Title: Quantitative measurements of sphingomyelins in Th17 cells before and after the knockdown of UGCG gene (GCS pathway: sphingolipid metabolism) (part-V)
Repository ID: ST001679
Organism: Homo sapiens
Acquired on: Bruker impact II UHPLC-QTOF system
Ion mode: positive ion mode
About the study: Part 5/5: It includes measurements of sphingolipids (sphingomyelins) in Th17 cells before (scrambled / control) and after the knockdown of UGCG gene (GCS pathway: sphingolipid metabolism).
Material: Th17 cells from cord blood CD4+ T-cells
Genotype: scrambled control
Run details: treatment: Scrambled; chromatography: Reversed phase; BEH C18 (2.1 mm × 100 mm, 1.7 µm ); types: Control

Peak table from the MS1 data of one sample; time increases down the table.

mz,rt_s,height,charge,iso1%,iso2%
330.224,206,1.1e3,-,-,-
426.215,206,9.4e2,-,-,-
317.266,206,7.7e2,-,-,-
760.574,207,4.4e3,1,49,17
411.267,207,3.0e3,-,-,-
471.204,207,1.4e3,-,-,-
672.416,207,1.2e3,1,48,-
694.461,207,4.2e3,1,45,-
717.549,207,2.8e3,1,26,-
295.297,207,2.7e3,1,25,-
676.451,207,1.5e3,1,51,-
430.239,207,9.3e2,-,-,-
473.204,207,8.6e2,-,-,-
399.392,208,4.4e3,1,26,-
430.178,208,2.2e3,-,-,-
468.289,208,1.6e3,-,-,-
511.144,208,8.8e2,-,-,-
270.241,208,8.3e2,-,-,-
255.229,208,2.0e3,1,23,-
680.446,208,1.4e3,1,35,-
356.068,208,1.0e3,-,-,-
383.328,208,8.0e2,-,-,-
521.133,208,7.8e2,-,-,-
554.173,209,3.4e3,1,49,39
355.067,209,2.2e3,-,-,-
554.459,209,2.1e3,1,32,-
646.407,209,1.6e3,1,47,-
655.501,209,1.5e3,-,-,-
458.381,209,1.3e3,1,44,-
391.292,209,1.3e3,-,-,-
375.321,209,1.2e3,-,-,-
519.136,209,1.2e3,-,-,-
402.282,209,9.2e2,-,-,-
335.289,209,8.6e2,-,-,-
520.137,209,8.1e2,-,-,-
575.101,209,1.8e3,1,50,45
300.287,209,1.3e3,-,-,-
484.264,209,1.2e3,-,-,-
458.270,209,1.2e3,-,-,-
418.277,209,1.0e3,1,33,-
486.300,209,8.1e2,-,-,-
436.337,209,8.0e2,-,-,-
752.506,209,7.9e2,-,-,-
414.355,210,2.4e3,1,30,-
451.221,210,1.1e3,-,-,-
537.147,210,1.0e3,-,-,-
568.398,210,8.0e2,3,74,-
371.360,210,2.3e3,1,31,-
474.243,210,1.0e3,1,40,-
656.501,210,9.2e2,-,-,-
656.525,210,8.3e2,-,-,-
369.381,211,5.5e3,1,25,-
504.254,211,2.1e3,1,42,22
523.320,211,1.7e3,1,36,-
392.310,211,1.4e3,1,43,-
518.365,211,3.3e3,1,32,-
488.280,211,2.8e3,1,38,-
539.294,211,2.3e3,1,36,-
386.377,211,2.3e3,1,27,-
406.241,211,2.2e3,1,36,-
449.222,211,1.5e3,-,-,-
638.399,211,1.1e3,-,-,-
376.316,211,8.0e2,-,-,-
370.329,212,2.5e3,1,33,-
435.109,212,9.8e2,-,-,-
391.286,212,8.6e2,-,-,-
510.433,212,2.2e3,1,29,-
548.424,212,9.6e2,2,88,-
437.108,212,9.6e2,-,-,-
799.555,212,9.1e2,2,78,-
509.697,212,8.6e2,3,88,-
428.372,212,8.4e2,-,-,-
612.465,212,7.6e2,-,-,-
427.300,213,1.7e3,1,35,-
400.375,213,1.4e3,-,-,-
777.541,213,1.1e3,2,84,-
798.552,213,8.7e2,-,-,-
455.289,213,2.9e3,1,26,-
733.515,213,1.8e3,2,77,-
755.529,213,1.5e3,2,80,-
443.273,213,1.2e3,-,-,-
652.408,213,8.2e2,-,-,-
326.303,213,8.0e2,-,-,-
719.529,214,4.3e3,1,44,-
465.342,214,4.1e3,1,33,13
427.386,214,3.1e3,1,29,-
449.368,214,2.4e3,1,27,-
612.501,214,1.9e3,1,28,-
400.355,214,1.6e3,1,39,-
600.476,214,1.3e3,1,36,-
608.387,214,1.0e3,-,-,-
754.526,214,9.4e2,-,-,-
524.706,214,8.0e2,-,-,-
495.021,214,8.0e2,3,73,-
802.586,214,7.6e2,1,68,-
413.321,214,7.8e2,-,-,-
758.556,215,1.0e3,1,37,-
689.489,215,2.9e3,2,80,-
711.502,215,2.8e3,2,80,-
666.430,215,1.9e3,-,-,-
622.404,215,1.1e3,1,46,-
562.323,216,1.9e3,1,30,-
388.391,216,1.6e3,1,26,-
546.349,216,1.6e3,1,32,-
480.388,216,8.0e2,-,-,-
710.500,216,7.9e2,-,-,-
385.376,216,4.4e3,-,-,-
278.243,216,1.7e3,-,-,-
550.384,216,1.0e3,-,-,-
577.444,216,1.0e3,2,68,-
667.476,217,3.7e3,2,77,-
359.209,217,2.0e3,1,23,57
282.277,217,1.8e3,1,28,-
466.407,217,1.8e3,-,-,-
318.183,217,1.2e3,-,-,-
457.326,217,1.2e3,-,-,-
294.238,217,1.1e3,-,-,-
377.202,217,8.1e2,-,-,-
680.446,217,2.7e3,1,44,-
473.299,217,2.6e3,1,30,16
355.067,217,2.6e3,1,28,17
375.204,217,1.2e3,-,-,-
351.248,217,7.6e2,-,-,-
230.209,218,5.5e3,1,18,-
645.463,218,3.9e3,2,66,-
568.475,218,2.0e3,-,-,-
435.365,218,1.8e3,1,44,-
411.248,218,1.1e3,-,-,-
367.221,218,9.6e2,-,-,-
424.279,218,4.5e3,1,35,-
398.246,218,1.9e3,1,27,-
408.305,218,1.7e3,-,-,-
670.505,218,1.5e3,1,45,-
382.272,218,1.4e3,1,39,-
636.420,218,1.2e3,-,-,-
360.290,218,1.1e3,-,-,-
670.542,218,8.2e2,-,-,-
623.450,219,4.6e3,2,73,-
417.333,219,1.2e3,-,-,-
1047.549,219,1.1e3,1,54,-
636.457,219,1.0e3,1,46,-
700.448,219,9.4e2,-,-,-
428.268,219,7.8e2,-,-,-
445.117,219,2.1e3,1,43,29
464.310,219,8.4e2,-,-,-
526.284,219,8.1e2,-,-,-
601.436,220,4.5e3,2,71,-
504.303,220,9.0e2,-,-,-
497.465,220,3.7e3,1,39,-
519.446,220,2.7e3,1,44,-
626.480,220,1.5e3,-,-,-
605.410,220,1.2e3,-,-,-
619.752,220,7.7e2,3,115,-
535.420,221,1.7e3,1,43,-
706.518,221,1.5e3,1,44,-
666.467,221,1.2e3,-,-,-
239.234,221,8.5e2,-,-,-
579.423,221,5.8e3,2,54,-
313.271,221,3.3e3,1,25,-
331.282,221,2.9e3,1,25,-
406.249,221,2.0e3,1,34,-
606.465,221,1.1e3,2,69,-
353.187,221,9.7e2,-,-,-
721.499,221,7.8e2,-,-,-
582.454,222,1.9e3,1,35,-
369.295,222,1.4e3,1,28,-
723.498,222,1.3e3,1,39,-
590.402,222,9.4e2,3,88,-
364.339,222,5.2e3,1,31,-
557.410,222,4.2e3,2,62,-
270.277,222,2.9e3,1,19,-
401.206,222,2.6e3,1,29,-
524.449,222,1.6e3,1,25,-
405.354,222,1.3e3,-,-,-
460.412,222,8.1e2,-,-,-
566.378,223,1.0e3,-,-,-
626.516,223,7.5e2,-,-,-
535.398,223,3.4e3,2,68,-
854.575,223,9.1e2,-,-,-
466.198,223,8.0e2,-,-,-
642.511,223,7.8e2,-,-,-
395.253,224,5.0e3,1,24,-
447.156,224,3.5e3,1,31,-
538.428,224,2.1e3,1,36,-
357.297,224,1.5e3,1,25,-
424.279,225,5.7e3,1,30,-
325.269,225,4.3e3,1,21,-
341.242,225,2.8e3,1,26,-
379.279,225,2.7e3,1,30,-
408.305,225,1.4e3,1,39,-
332.160,225,8.8e2,-,-,-
237.146,225,8.7e2,-,-,-
513.384,225,3.2e3,2,65,-
320.313,225,1.4e3,-,-,-
554.459,225,1.0e3,-,-,-
520.468,225,8.5e2,-,-,-
561.385,225,8.2e2,-,-,-
664.451,226,4.3e3,1,35,-
598.485,226,9.1e2,1,45,-
575.725,226,8.4e2,-,-,-
491.372,226,2.5e3,2,61,-
494.402,226,2.1e3,1,49,-
832.560,226,1.3e3,2,71,-
708.480,226,9.4e2,-,-,-
259.261,226,7.5e2,-,-,-
810.548,227,1.3e3,2,88,-
927.495,227,1.0e3,1,49,-
635.486,227,9.7e2,1,53,-
512.265,227,8.9e2,1,39,-
561.050,227,7.8e2,-,-,-
519.275,227,7.5e2,-,-,-
348.271,227,3.6e3,1,29,-
230.209,227,2.0e3,-,-,-
281.243,227,1.5e3,-,-,-
518.272,227,1.2e3,-,-,-
474.310,227,1.1e3,1,43,-
481.289,227,1.1e3,-,-,-
964.706,227,7.6e2,-,-,-
594.409,228,2.8e3,1,33,-
534.246,228,2.0e3,1,31,26
469.357,228,1.8e3,2,54,-
510.433,228,1.5e3,1,29,-
546.375,228,9.6e2,3,61,-
398.246,228,2.6e3,-,-,-
382.272,228,2.6e3,1,20,-
370.255,228,2.3e3,-,-,-
788.534,228,1.9e3,2,67,-
920.680,228,1.0e3,1,52,-
360.291,228,9.3e2,-,-,-
422.213,228,7.6e2,-,-,-
450.375,229,2.0e3,-,-,-
433.349,229,9.0e2,-,-,-
651.444,229,7.8e2,-,-,-
363.248,229,2.3e3,1,29,-
636.446,229,7.7e2,3,89,-
620.426,230,2.3e3,1,42,-
510.389,230,2.1e3,1,35,-
379.222,230,2.0e3,-,-,-
767.022,230,1.5e3,2,62,-
466.407,230,1.4e3,1,43,-
399.248,230,1.1e3,-,-,-
703.534,230,4.9e3,1,49,16
466.326,230,2.9e3,1,31,-
458.469,230,2.1e3,1,35,-
447.345,230,1.5e3,2,46,-
411.305,230,1.4e3,-,-,-
876.657,230,1.3e3,-,-,-
664.505,230,8.0e2,2,82,-
716.423,231,2.1e3,1,42,-
700.448,231,1.8e3,1,49,-
406.351,231,1.4e3,-,-,-
457.306,231,9.5e2,-,-,-
745.511,231,9.5e2,-,-,-
389.323,231,9.4e2,-,-,-
621.768,231,7.7e2,3,125,-
442.275,231,4.4e3,1,36,16
420.293,231,2.9e3,1,27,-
832.630,231,2.2e3,1,32,-
766.522,231,1.9e3,1,48,-
445.117,231,1.3e3,1,45,30
422.381,231,1.1e3,1,37,-
722.494,232,4.6e3,1,42,9
371.099,232,4.4e3,1,30,17
649.120,232,2.2e3,1,63,62
355.068,232,1.1e3,-,-,-
593.155,232,9.1e2,-,-,-
397.290,232,8.6e2,-,-,-
374.307,232,2.5e3,1,28,-
356.295,232,1.5e3,-,-,-
223.061,232,1.1e3,-,-,-
607.093,232,9.3e2,3,97,-
362.331,232,9.2e2,-,-,-
414.263,232,7.7e2,-,-,-
412.261,233,4.5e3,-,-,-
395.253,233,4.4e3,1,27,13
788.604,233,3.0e3,1,43,-
413.321,233,2.9e3,1,31,-
374.322,233,2.1e3,1,34,-
429.295,233,2.0e3,1,29,-
744.508,233,1.9e3,2,71,-
592.417,233,1.1e3,3,68,-
372.254,233,4.7e3,1,21,-
213.182,233,3.9e3,1,18,-
357.297,233,3.6e3,1,26,-
379.279,233,2.3e3,1,28,-
396.288,233,2.2e3,-,-,-
393.183,233,1.6e3,1,35,-
722.996,233,1.5e3,2,132,-
367.279,233,1.2e3,-,-,-
383.252,233,9.8e2,-,-,-
378.355,233,9.4e2,-,-,-
577.742,234,1.3e3,3,100,-
857.596,234,9.7e2,2,76,-
361.328,234,3.8e3,-,-,-
744.579,234,2.8e3,1,50,-
468.342,234,1.6e3,1,36,-
415.221,234,9.9e2,-,-,-
365.264,234,8.6e2,-,-,-
393.275,234,8.3e2,-,-,-
295.297,234,8.1e2,-,-,-
691.486,235,3.3e3,1,59,-
452.516,235,2.6e3,1,41,-
315.287,235,1.1e3,-,-,-
444.328,235,1.0e3,1,36,-
500.296,235,1.0e3,1,53,-
488.352,235,8.4e2,-,-,-
675.512,235,2.5e3,1,45,16
700.481,235,2.1e3,2,65,-
647.566,235,1.5e3,1,44,-
563.067,235,1.3e3,3,121,-
625.584,235,1.2e3,1,52,-
484.322,235,1.1e3,-,-,-
663.539,235,8.6e2,1,47,-
395.289,236,2.9e3,-,-,-
813.570,236,1.7e3,2,85,-
568.475,236,1.7e3,-,-,-
548.392,236,1.4e3,3,114,-
646.440,236,1.4e3,1,54,-
835.584,236,1.2e3,2,70,-
700.553,236,3.5e3,1,46,-
379.315,236,1.9e3,-,-,-
693.488,236,9.7e2,-,-,-
383.310,236,8.4e2,-,-,-
791.557,237,2.2e3,2,72,-
241.251,237,1.9e3,-,-,-
971.556,237,3.6e3,1,72,34
382.344,237,2.9e3,1,30,-
533.716,237,2.1e3,3,75,-
678.969,237,1.2e3,-,-,-
579.466,237,9.9e2,1,60,-
950.627,237,9.0e2,1,60,-
524.448,238,1.8e3,-,-,-
656.527,238,3.9e3,1,48,-
519.040,238,1.7e3,3,79,-
242.878,238,9.9e2,-,-,-
769.544,239,3.1e3,2,88,-
395.385,239,2.2e3,1,35,-
504.365,239,1.8e3,3,81,-
656.455,239,1.3e3,2,63,-
433.342,239,9.7e2,-,-,-
328.318,239,8.3e2,-,-,-
747.531,240,4.0e3,2,79,-
727.024,240,9.2e2,-,-,-
635.450,240,8.0e2,-,-,-
480.422,240,1.4e3,1,45,-
612.428,240,1.0e3,-,-,-
327.208,240,7.9e2,-,-,-
705.549,240,7.6e2,-,-,-
725.518,241,5.2e3,2,84,-
612.500,241,4.2e3,1,47,-
497.194,241,1.7e3,-,-,-
489.690,241,1.1e3,3,109,-
410.194,241,3.9e3,1,30,-
463.141,241,3.1e3,1,24,94
634.445,241,1.8e3,2,40,-
422.114,241,1.7e3,1,21,108
471.305,241,1.2e3,-,-,-
782.559,241,9.7e2,-,-,-
663.449,241,7.9e2,-,-,-
382.175,242,3.0e3,1,27,48
310.233,242,2.9e3,1,28,-
301.209,242,1.6e3,-,-,-
341.149,242,1.4e3,-,-,-
430.177,242,1.2e3,-,-,-
398.148,242,1.1e3,-,-,-
646.478,242,1.0e3,1,47,-
343.147,242,7.9e2,-,-,-
471.204,242,7.9e2,-,-,-
279.227,242,1.9e3,-,-,-
455.331,242,1.4e3,1,26,-
475.014,242,8.8e2,3,66,-
786.589,242,8.0e2,1,63,-
513.141,242,8.0e2,-,-,-
409.199,243,2.1e3,-,-,-
499.192,243,1.4e3,-,-,-
439.315,243,1.3e3,-,-,-
626.516,243,9.8e2,-,-,-
568.474,243,4.7e3,1,36,-
419.370,243,1.6e3,1,34,-
455.289,243,1.2e3,1,40,-
306.274,243,8.4e2,-,-,-
399.323,244,5.8e3,1,32,-
353.243,244,1.7e3,-,-,-
381.274,244,1.1e3,-,-,-
365.299,244,9.6e2,-,-,-
688.496,244,9.2e2,1,53,-
742.564,244,7.6e2,1,67,-
337.269,244,2.7e3,1,30,-
401.337,244,1.6e3,-,-,-
297.277,244,9.4e2,-,-,-
744.451,244,8.2e2,-,-,-
522.200,245,5.0e3,1,46,35
257.245,245,1.5e3,-,-,-
429.086,245,1.4e3,-,-,-
439.291,245,1.2e3,-,-,-
239.235,245,1.1e3,-,-,-
523.336,245,1.1e3,1,49,-
345.182,245,8.7e2,-,-,-
507.363,245,7.9e2,-,-,-
706.497,245,4.6e3,1,47,18
